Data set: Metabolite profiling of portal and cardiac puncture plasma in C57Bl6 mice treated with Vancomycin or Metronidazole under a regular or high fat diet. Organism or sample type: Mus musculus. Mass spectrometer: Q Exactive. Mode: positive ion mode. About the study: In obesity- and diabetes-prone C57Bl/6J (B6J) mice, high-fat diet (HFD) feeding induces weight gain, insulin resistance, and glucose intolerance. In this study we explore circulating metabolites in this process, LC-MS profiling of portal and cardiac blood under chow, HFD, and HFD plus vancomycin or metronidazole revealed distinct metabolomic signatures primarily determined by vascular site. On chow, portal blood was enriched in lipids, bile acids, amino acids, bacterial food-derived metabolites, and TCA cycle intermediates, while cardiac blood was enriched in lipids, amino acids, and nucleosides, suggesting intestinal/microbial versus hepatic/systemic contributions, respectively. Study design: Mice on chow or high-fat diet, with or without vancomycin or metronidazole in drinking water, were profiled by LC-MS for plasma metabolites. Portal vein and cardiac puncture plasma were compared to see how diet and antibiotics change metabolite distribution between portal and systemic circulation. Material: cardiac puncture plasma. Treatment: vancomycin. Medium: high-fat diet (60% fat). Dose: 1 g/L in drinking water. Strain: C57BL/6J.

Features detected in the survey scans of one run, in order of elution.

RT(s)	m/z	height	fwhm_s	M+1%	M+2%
527	226.010	1.7e5	6	-	-
527	562.841	1.7e5	2	-	-
527	365.158	1.7e5	3	-	-
527	262.163	1.2e6	4	15	-
527	166.052	2.2e6	6	7	5
527	606.365	1.1e6	6	52	-
528	84.959	4.6e5	2	-	-
530	132.137	4.4e5	4	9	-
531	221.168	3.5e5	4	-	-
531	102.033	4.6e5	2	-	-
531	239.147	2.4e5	10	-	-
532	217.103	1.9e5	10	-	-
532	111.038	2.6e6	1	-	-
532	84.959	1.9e6	3	-	-
532	102.535	2.2e5	1	-	-
532	111.540	2.2e5	1	-	-
532	100.111	2.0e5	10	-	-
532	114.558	2.0e5	1	-	-
532	81.520	1.9e5	1	-	-
532	90.525	2.6e5	3	-	-
533	584.352	2.9e5	7	64	-
533	168.015	6.5e5	12	-	-
533	296.968	2.6e5	10	-	-
534	126.989	5.0e5	9	-	-
534	129.978	3.4e5	11	-	-
534	220.933	1.9e5	1	-	-
534	200.067	5.2e5	4	-	-
534	232.926	2.5e5	7	-	-
534	184.093	2.1e6	4	-	-
534	152.946	6.5e5	13	-	-
534	160.033	1.8e5	4	-	-
535	84.959	2.3e6	3	-	-
535	102.033	7.2e5	3	12	-
535	628.879	7.1e5	7	-	-
535	255.942	5.4e5	7	-	-
535	163.109	1.9e6	4	-	-
535	99.530	4.0e5	2	-	-
535	273.953	3.9e5	9	-	-
535	323.215	3.9e5	2	-	-
535	171.004	3.1e5	5	-	-
